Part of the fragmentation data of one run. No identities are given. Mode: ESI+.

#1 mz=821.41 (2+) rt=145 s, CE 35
[396.26]=0.12
[478.26]=0.24
[577.38]=0.19
[622.52]=0.13
[659.75]=0.12
[660.47]=0.11
[668.31]=0.50
[668.98]=0.16
[676.88]=0.29
[682.53]=0.70
[690.87]=0.13
[691.47]=0.18
[693.65]=0.19
[702.09]=0.24
[724.99]=0.22
[730.45]=0.10
[733.65]=0.30
[738.79]=0.22
[739.40]=0.21
[799.15]=0.40
[804.17]=0.59
[804.88]=0.21
[812.67]=1.00
[962.40]=0.14
[1059.46]=0.12
[1070.43]=0.18
[1076.60]=0.13
[1133.54]=0.30
[1134.52]=0.21
[1169.42]=0.41
[1170.51]=0.12
[1226.56]=0.59
[1227.67]=0.25
[1246.63]=0.32
[1247.63]=0.16
[1363.50]=0.11

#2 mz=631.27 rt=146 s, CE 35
[335.14]=0.04
[365.38]=0.04
[387.24]=0.08
[419.33]=0.05
[567.23]=0.07
[599.33]=1.00

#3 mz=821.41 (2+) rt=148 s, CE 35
[396.21]=0.17
[478.30]=0.34
[577.27]=0.15
[583.33]=0.13
[648.36]=0.24
[668.52]=0.60
[677.07]=0.41
[682.52]=1.00
[684.64]=0.14
[690.95]=0.28
[693.48]=0.18
[702.02]=0.24
[725.17]=0.22
[730.39]=0.15
[733.77]=0.26
[738.87]=0.27
[739.49]=0.21
[747.59]=0.18
[771.36]=0.13
[791.56]=0.17
[799.07]=0.28
[804.27]=0.87
[804.94]=0.22
[812.68]=0.88
[962.48]=0.14
[1059.33]=0.12
[1070.38]=0.24
[1133.60]=0.35
[1134.54]=0.24
[1141.48]=0.16
[1169.42]=0.55
[1170.50]=0.25
[1226.50]=0.46
[1227.44]=0.36
[1246.61]=0.56
[1247.67]=0.21

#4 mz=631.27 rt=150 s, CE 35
[365.26]=0.04
[387.14]=0.08
[419.25]=0.04
[567.24]=0.06
[599.24]=1.00

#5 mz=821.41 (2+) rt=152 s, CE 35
[396.32]=0.31
[478.33]=0.27
[577.42]=0.15
[648.39]=0.24
[659.91]=0.23
[668.53]=0.63
[676.99]=0.32
[680.29]=0.12
[682.32]=0.92
[682.93]=0.16
[690.82]=0.18
[693.41]=0.20
[702.04]=0.23
[725.14]=0.44
[730.02]=0.13
[734.01]=0.12
[738.74]=0.26
[739.38]=0.36
[747.32]=0.12
[790.87]=0.17
[799.14]=0.40
[804.22]=0.83
[805.08]=0.20
[812.67]=1.00
[813.60]=0.24
[962.53]=0.20
[1059.60]=0.12
[1070.36]=0.21
[1133.59]=0.44
[1141.53]=0.12
[1169.55]=0.50
[1170.55]=0.18
[1226.54]=0.64
[1227.50]=0.31
[1246.60]=0.53
[1247.74]=0.16

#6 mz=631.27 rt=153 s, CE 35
[365.23]=0.06
[387.22]=0.06
[419.25]=0.02
[567.20]=0.09
[599.22]=1.00

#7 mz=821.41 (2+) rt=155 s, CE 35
[396.17]=0.29
[478.31]=0.35
[577.34]=0.19
[583.45]=0.19
[648.29]=0.28
[668.56]=1.00
[673.62]=0.19
[676.89]=0.28
[682.49]=0.97
[690.71]=0.25
[693.57]=0.25
[702.48]=0.20
[725.10]=0.41
[733.62]=0.35
[738.81]=0.48
[739.47]=0.26
[747.26]=0.20
[748.08]=0.15
[770.99]=0.15
[799.30]=0.39
[803.80]=0.26
[804.68]=0.90
[812.42]=0.66
[813.14]=0.97
[962.49]=0.23
[1070.38]=0.29
[1076.57]=0.16
[1133.51]=0.62
[1134.57]=0.16
[1169.42]=0.51
[1170.53]=0.33
[1226.52]=0.80
[1227.65]=0.34
[1246.57]=0.55
[1247.63]=0.35
[1364.58]=0.16

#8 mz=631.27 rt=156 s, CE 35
[335.02]=0.03
[365.22]=0.06
[387.30]=0.09
[419.28]=0.02
[567.26]=0.06
[599.25]=1.00

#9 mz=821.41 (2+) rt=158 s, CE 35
[379.14]=0.10
[396.18]=0.22
[478.36]=0.31
[577.41]=0.16
[583.40]=0.11
[648.38]=0.23
[668.55]=0.44
[676.93]=0.19
[680.35]=0.12
[682.50]=1.00
[690.85]=0.13
[702.07]=0.22
[725.14]=0.32
[733.41]=0.17
[734.03]=0.17
[738.93]=0.58
[747.32]=0.11
[791.13]=0.11
[799.07]=0.31
[803.82]=0.27
[804.70]=0.47
[812.39]=0.48
[813.02]=0.77
[962.51]=0.10
[1059.37]=0.11
[1070.47]=0.23
[1076.51]=0.13
[1133.57]=0.39
[1134.61]=0.15
[1169.53]=0.49
[1170.62]=0.20
[1226.53]=0.54
[1227.58]=0.19
[1246.50]=0.57
[1247.72]=0.18
[1364.66]=0.11

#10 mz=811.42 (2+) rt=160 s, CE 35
[308.26]=0.03
[666.23]=0.14
[667.09]=0.03
[671.46]=0.02
[680.19]=0.52
[680.99]=0.16
[722.84]=0.15
[723.59]=0.05
[727.68]=0.04
[728.44]=0.03
[736.75]=1.00
[737.49]=0.31
[788.31]=0.20
[789.07]=0.05
[793.76]=0.13
[801.69]=0.03
[994.40]=0.03
[995.57]=0.04
[1065.45]=0.05
[1066.54]=0.08
[1164.52]=0.13
[1165.54]=0.18
[1166.55]=0.06
[1221.50]=0.04
[1222.54]=0.09
[1223.60]=0.03
[1359.73]=0.02

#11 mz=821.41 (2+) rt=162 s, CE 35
[396.33]=0.16
[478.36]=0.25
[577.45]=0.20
[648.44]=0.19
[659.79]=0.11
[660.62]=0.15
[668.58]=0.78
[673.74]=0.12
[677.05]=0.34
[682.33]=0.58
[683.08]=0.14
[691.12]=0.27
[693.60]=0.13
[701.89]=0.15
[725.15]=0.31
[733.64]=0.41
[738.79]=0.39
[739.50]=0.14
[791.69]=0.11
[799.14]=0.34
[804.06]=0.59
[804.98]=0.17
[812.71]=1.00
[813.45]=0.19
[962.49]=0.13
[1070.49]=0.22
[1133.52]=0.32
[1134.65]=0.13
[1141.45]=0.11
[1169.49]=0.30
[1170.53]=0.22
[1226.56]=0.46
[1227.54]=0.33
[1246.62]=0.34
[1247.61]=0.16
[1363.63]=0.12

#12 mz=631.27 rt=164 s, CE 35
[335.20]=0.04
[365.25]=0.05
[387.24]=0.07
[419.13]=0.03
[567.15]=0.05
[599.33]=1.00

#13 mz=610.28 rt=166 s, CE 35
[174.04]=0.03
[195.16]=0.15
[196.15]=0.03
[236.16]=0.06
[348.21]=0.02
[365.22]=0.10
[366.27]=0.09
[368.23]=0.09
[369.32]=0.06
[397.29]=0.70
[398.27]=0.49
[404.28]=0.02
[434.21]=0.02
[436.21]=0.13
[437.30]=0.10
[448.25]=1.00
[449.25]=0.75
[577.30]=0.10
[578.33]=0.18
[591.47]=0.02
[592.27]=0.02
[593.30]=0.03

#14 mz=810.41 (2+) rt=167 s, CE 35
[308.26]=0.02
[456.26]=0.02
[665.96]=0.14
[680.00]=0.58
[722.57]=0.14
[727.70]=0.06
[736.53]=1.00
[788.06]=0.18
[792.81]=0.04
[793.52]=0.05
[801.71]=0.02
[994.50]=0.05
[1065.50]=0.09
[1066.59]=0.03
[1164.52]=0.21
[1165.54]=0.08
[1221.53]=0.10
[1222.65]=0.04

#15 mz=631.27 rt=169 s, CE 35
[335.20]=0.03
[365.31]=0.05
[387.19]=0.09
[419.30]=0.02
[567.27]=0.08
[599.24]=1.00

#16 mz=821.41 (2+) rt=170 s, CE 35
[396.34]=0.18
[478.25]=0.25
[577.30]=0.18
[631.24]=0.14
[648.19]=0.21
[659.74]=0.15
[668.52]=0.57
[673.74]=0.17
[676.84]=0.17
[682.47]=0.92
[691.04]=0.27
[693.33]=0.15
[702.15]=0.15
[725.06]=0.29
[733.62]=0.28
[739.00]=0.56
[747.25]=0.22
[791.74]=0.15
[798.79]=0.14
[799.43]=0.16
[804.31]=0.78
[804.93]=0.17
[812.69]=1.00
[813.54]=0.14
[962.40]=0.18
[1070.44]=0.15
[1076.53]=0.13
[1133.53]=0.46
[1134.49]=0.22
[1141.49]=0.17
[1169.46]=0.55
[1170.50]=0.17
[1226.48]=0.54
[1227.57]=0.27
[1246.65]=0.39
[1247.61]=0.27

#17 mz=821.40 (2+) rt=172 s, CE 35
[396.20]=0.14
[478.26]=0.26
[577.24]=0.18
[583.40]=0.12
[648.40]=0.14
[660.42]=0.14
[668.56]=0.87
[676.81]=0.20
[677.51]=0.16
[680.29]=0.13
[682.24]=0.77
[682.85]=0.35
[690.77]=0.17
[702.08]=0.23
[724.79]=0.14
[733.64]=0.34
[738.98]=0.38
[791.66]=0.12
[799.15]=0.35
[804.26]=0.57
[804.92]=0.16
[812.70]=1.00
[813.54]=0.14
[962.48]=0.21
[1059.56]=0.12
[1070.39]=0.15
[1133.52]=0.43
[1134.56]=0.22
[1141.52]=0.11
[1169.50]=0.40
[1170.56]=0.20
[1226.46]=0.61
[1227.57]=0.28
[1246.58]=0.48
[1247.62]=0.20
[1363.67]=0.16

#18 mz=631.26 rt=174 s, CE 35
[335.11]=0.03
[365.26]=0.05
[387.23]=0.05
[419.27]=0.03
[567.25]=0.10
[599.32]=1.00

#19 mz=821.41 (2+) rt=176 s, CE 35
[396.24]=0.17
[478.25]=0.29
[648.36]=0.20
[668.53]=0.56
[677.03]=0.34
[680.46]=0.16
[682.28]=0.71
[682.96]=0.26
[691.05]=0.27
[693.22]=0.13
[693.88]=0.13
[702.20]=0.21
[724.98]=0.34
[733.68]=0.33
[738.79]=0.41
[739.44]=0.19
[747.68]=0.12
[790.99]=0.12
[791.87]=0.17
[798.91]=0.27
[804.22]=0.82
[804.97]=0.14
[812.71]=1.00
[813.45]=0.20
[962.37]=0.22
[1070.48]=0.17
[1076.58]=0.12
[1133.46]=0.36
[1134.51]=0.22
[1141.56]=0.14
[1169.46]=0.45
[1170.52]=0.21
[1226.52]=0.61
[1227.53]=0.34
[1246.56]=0.42
[1247.65]=0.22

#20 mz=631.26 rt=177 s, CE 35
[335.17]=0.03
[365.30]=0.05
[387.29]=0.07
[419.22]=0.03
[567.25]=0.10
[599.22]=1.00

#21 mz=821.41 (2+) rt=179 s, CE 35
[396.27]=0.10
[478.29]=0.21
[577.50]=0.10
[583.19]=0.10
[647.92]=0.09
[659.71]=0.11
[668.22]=0.30
[668.90]=0.24
[676.97]=0.26
[682.28]=0.54
[682.95]=0.16
[685.14]=0.10
[690.78]=0.14
[691.39]=0.13
[693.32]=0.14
[701.96]=0.19
[725.11]=0.19
[733.41]=0.14
[734.06]=0.15
[739.08]=0.32
[747.57]=0.11
[791.44]=0.10
[798.94]=0.19
[804.16]=0.46
[804.84]=0.15
[812.70]=1.00
[962.46]=0.21
[1070.39]=0.13
[1133.53]=0.33
[1141.46]=0.13
[1169.61]=0.27
[1170.50]=0.19
[1226.47]=0.42
[1227.54]=0.19
[1246.54]=0.21
[1247.65]=0.13

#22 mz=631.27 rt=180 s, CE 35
[335.16]=0.04
[365.18]=0.04
[387.27]=0.06
[419.33]=0.03
[567.20]=0.07
[599.25]=1.00

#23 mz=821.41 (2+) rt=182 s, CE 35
[396.24]=0.15
[421.28]=0.11
[478.29]=0.21
[583.58]=0.18
[648.60]=0.15
[659.97]=0.15
[668.48]=0.71
[674.10]=0.14
[677.09]=0.26
[682.49]=0.93
[690.83]=0.19
[693.61]=0.19
[702.11]=0.13
[725.17]=0.23
[733.76]=0.30
[739.03]=0.56
[747.27]=0.15
[748.14]=0.11
[795.55]=0.14
[799.26]=0.34
[804.09]=0.70
[804.94]=0.14
[812.71]=1.00
[962.56]=0.12
[1059.66]=0.09
[1070.47]=0.15
[1133.49]=0.42
[1134.54]=0.26
[1141.55]=0.14
[1169.50]=0.37
[1170.57]=0.24
[1226.49]=0.50
[1227.59]=0.26
[1246.66]=0.38
[1247.67]=0.15
[1363.65]=0.14

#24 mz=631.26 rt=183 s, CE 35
[335.11]=0.03
[365.30]=0.06
[387.26]=0.05
[419.27]=0.02
[567.18]=0.05
[599.30]=1.00

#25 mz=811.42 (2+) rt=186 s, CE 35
[308.29]=0.03
[456.28]=0.02
[538.28]=0.02
[666.19]=0.14
[666.89]=0.04
[680.18]=0.57
[680.99]=0.17
[722.75]=0.13
[723.49]=0.07
[727.89]=0.04
[728.58]=0.04
[736.74]=1.00
[737.48]=0.32
[788.34]=0.22
[789.17]=0.06
[793.24]=0.07
[794.03]=0.06
[802.11]=0.07
[994.46]=0.03
[995.48]=0.04
[1065.44]=0.07
[1066.48]=0.07
[1067.50]=0.03
[1164.53]=0.11
[1165.55]=0.18
[1166.54]=0.05
[1221.56]=0.04
[1222.58]=0.07
[1223.49]=0.03

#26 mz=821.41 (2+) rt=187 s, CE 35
[396.23]=0.12
[421.18]=0.19
[478.30]=0.20
[583.42]=0.11
[648.38]=0.20
[660.03]=0.18
[668.36]=0.37
[669.02]=0.14
[677.13]=0.24
[682.58]=0.58
[690.85]=0.16
[693.64]=0.12
[702.06]=0.25
[724.78]=0.10
[725.43]=0.13
[730.29]=0.11
[733.71]=0.26
[738.87]=0.30
[739.51]=0.18
[799.31]=0.37
[803.88]=0.30
[804.78]=0.32
[812.72]=1.00
[813.54]=0.09
[962.64]=0.18
[1070.47]=0.19
[1133.55]=0.30
[1134.57]=0.14
[1141.50]=0.11
[1169.44]=0.50
[1170.61]=0.16
[1226.55]=0.43
[1227.66]=0.31
[1246.57]=0.34
[1247.64]=0.18
[1363.57]=0.11

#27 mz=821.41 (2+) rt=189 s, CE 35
[396.31]=0.17
[478.34]=0.30
[577.34]=0.15
[583.38]=0.10
[631.55]=0.17
[648.48]=0.17
[659.68]=0.11
[668.48]=0.68
[673.65]=0.15
[677.11]=0.32
[682.23]=0.65
[682.87]=0.21
[690.86]=0.28
[691.47]=0.10
[725.05]=0.16
[730.14]=0.14
[733.57]=0.36
[738.82]=0.38
[739.50]=0.28
[747.54]=0.17
[791.04]=0.11
[799.07]=0.36
[804.23]=0.67
[805.04]=0.22
[812.71]=1.00
[813.56]=0.23
[962.41]=0.22
[1070.45]=0.14
[1133.49]=0.39
[1134.43]=0.17
[1169.44]=0.56
[1170.61]=0.30
[1226.50]=0.44
[1227.52]=0.38
[1246.62]=0.50
[1247.73]=0.17

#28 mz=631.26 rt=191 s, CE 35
[333.24]=0.03
[335.18]=0.02
[365.24]=0.05
[387.26]=0.05
[419.37]=0.03
[567.22]=0.08
[599.28]=1.00

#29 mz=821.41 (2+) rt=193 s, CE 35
[396.32]=0.15
[478.28]=0.17
[577.27]=0.13
[648.40]=0.19
[660.00]=0.15
[668.20]=0.29
[668.95]=0.24
[673.77]=0.11
[676.82]=0.16
[682.28]=0.44
[682.96]=0.27
[691.48]=0.12
[702.10]=0.18
[725.16]=0.32
[730.25]=0.15
[733.69]=0.27
[738.85]=0.27
[739.53]=0.17
[771.02]=0.13
[798.82]=0.12
[799.48]=0.14
[804.15]=0.71
[804.94]=0.11
[812.78]=1.00
[813.61]=0.13
[962.42]=0.14
[963.50]=0.12
[1070.49]=0.13
[1133.62]=0.35
[1141.54]=0.11
[1169.55]=0.47
[1170.58]=0.13
[1226.50]=0.47
[1227.53]=0.17
[1246.64]=0.31
[1247.55]=0.13

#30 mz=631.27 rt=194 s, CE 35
[335.29]=0.02
[365.29]=0.08
[387.18]=0.06
[567.24]=0.09
[599.32]=1.00

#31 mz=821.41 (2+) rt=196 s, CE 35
[396.32]=0.22
[478.30]=0.31
[577.45]=0.21
[648.27]=0.35
[659.63]=0.19
[668.52]=0.68
[673.91]=0.14
[676.87]=0.16
[680.32]=0.19
[682.53]=0.81
[690.78]=0.27
[691.41]=0.14
[702.14]=0.40
[724.98]=0.37
[733.61]=0.26
[738.95]=0.82
[747.59]=0.20
[771.17]=0.21
[799.26]=0.34
[804.13]=0.62
[804.89]=0.32
[812.60]=1.00
[813.36]=0.24
[962.46]=0.28
[1042.46]=0.14
[1059.56]=0.17
[1070.47]=0.18
[1133.54]=0.43
[1134.55]=0.20
[1141.48]=0.16
[1169.43]=0.54
[1170.65]=0.24
[1226.45]=0.70
[1227.56]=0.35
[1246.51]=0.57
[1247.65]=0.28

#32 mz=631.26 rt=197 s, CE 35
[335.15]=0.03
[365.27]=0.05
[387.14]=0.06
[419.27]=0.04
[567.29]=0.08
[599.24]=1.00

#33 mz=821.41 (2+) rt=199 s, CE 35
[396.25]=0.17
[421.36]=0.11
[478.29]=0.24
[577.31]=0.11
[583.33]=0.13
[648.28]=0.23
[668.51]=0.74
[673.65]=0.19
[677.10]=0.36
[680.41]=0.11
[682.46]=0.63
[690.92]=0.18
[702.08]=0.19
[725.03]=0.37
[730.05]=0.15
[733.59]=0.35
[739.02]=0.50
[747.48]=0.12
[771.09]=0.13
[791.21]=0.12
[799.11]=0.31
[804.18]=0.58
[805.08]=0.13
[812.71]=1.00
[813.44]=0.12
[962.55]=0.17
[1059.42]=0.13
[1133.51]=0.39
[1134.48]=0.22
[1169.47]=0.48
[1170.44]=0.28
[1226.58]=0.56
[1227.70]=0.19
[1246.56]=0.36
[1247.54]=0.32
[1363.67]=0.11

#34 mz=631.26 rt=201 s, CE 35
[335.11]=0.03
[365.24]=0.05
[387.27]=0.05
[419.27]=0.02
[567.17]=0.07
[599.26]=1.00

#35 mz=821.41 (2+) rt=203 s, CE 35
[396.27]=0.15
[421.34]=0.13
[478.19]=0.31
[577.38]=0.11
[648.47]=0.22
[660.68]=0.17
[668.28]=0.43
[668.98]=0.26
[676.85]=0.20
[682.23]=0.57
[682.91]=0.40
[691.10]=0.28
[693.38]=0.10
[724.76]=0.22
[725.47]=0.11
[733.61]=0.32
[738.99]=0.36
[798.90]=0.14
[799.52]=0.14
[800.43]=0.10
[803.78]=0.24
[804.41]=0.45
[805.07]=0.20
[812.67]=1.00
[813.55]=0.20
[962.61]=0.13
[1070.48]=0.12
[1133.50]=0.33
[1134.51]=0.17
[1141.55]=0.14
[1169.50]=0.40
[1170.56]=0.18
[1226.43]=0.55
[1227.53]=0.24
[1246.64]=0.33
[1247.76]=0.14

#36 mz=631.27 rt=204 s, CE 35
[335.23]=0.02
[365.31]=0.06
[387.25]=0.06
[419.24]=0.02
[567.23]=0.07
[599.28]=1.00

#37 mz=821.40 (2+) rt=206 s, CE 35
[396.32]=0.23
[478.24]=0.33
[577.43]=0.14
[583.50]=0.15
[648.44]=0.21
[668.51]=0.75
[676.87]=0.28
[677.54]=0.21
[682.32]=0.80
[683.01]=0.39
[691.12]=0.26
[701.86]=0.17
[702.47]=0.20
[725.13]=0.37
[730.12]=0.17
[733.67]=0.46
[738.77]=0.28
[739.67]=0.15
[771.09]=0.20
[795.66]=0.14
[799.16]=0.43
[804.21]=0.78
[812.72]=1.00
[813.50]=0.15
[962.45]=0.23
[1059.44]=0.17
[1070.29]=0.19
[1133.60]=0.50
[1134.54]=0.21
[1141.56]=0.14
[1169.48]=0.50
[1170.34]=0.18
[1226.55]=0.52
[1227.61]=0.34
[1246.63]=0.58
[1247.69]=0.35

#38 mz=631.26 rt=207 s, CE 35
[335.11]=0.02
[365.35]=0.06
[387.42]=0.03
[419.23]=0.04
[567.30]=0.07
[599.23]=1.00

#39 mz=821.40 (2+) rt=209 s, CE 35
[396.40]=0.16
[478.33]=0.26
[577.37]=0.21
[600.89]=0.17
[648.45]=0.20
[659.84]=0.12
[660.69]=0.11
[668.50]=0.56
[673.99]=0.12
[677.02]=0.25
[682.46]=1.00
[691.09]=0.32
[693.72]=0.13
[701.88]=0.22
[702.54]=0.16
[724.81]=0.17
[730.20]=0.11
[733.65]=0.22
[738.79]=0.33
[739.45]=0.23
[757.17]=0.14
[771.27]=0.16
[791.93]=0.24
[799.20]=0.49
[804.23]=0.63
[812.68]=0.98
[962.46]=0.16
[1070.52]=0.16
[1133.59]=0.41
[1134.56]=0.16
[1169.53]=0.43
[1170.59]=0.16
[1226.59]=0.74
[1227.66]=0.15
[1246.63]=0.35
[1247.56]=0.17

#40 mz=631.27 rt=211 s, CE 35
[335.12]=0.03
[365.38]=0.05
[387.22]=0.09
[419.22]=0.02
[567.15]=0.06
[599.30]=1.00

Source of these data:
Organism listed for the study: Eucommia ulmoides
Instrument: LTQ-FT (Thermo Fisher Scientific)
Sample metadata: isolate: KDRI2022_SE33_EU0001; organism: Eucommia ulmoides; tissue: leaf
Study: Eucommia ulmoides leaf metabolite analysis
Accession: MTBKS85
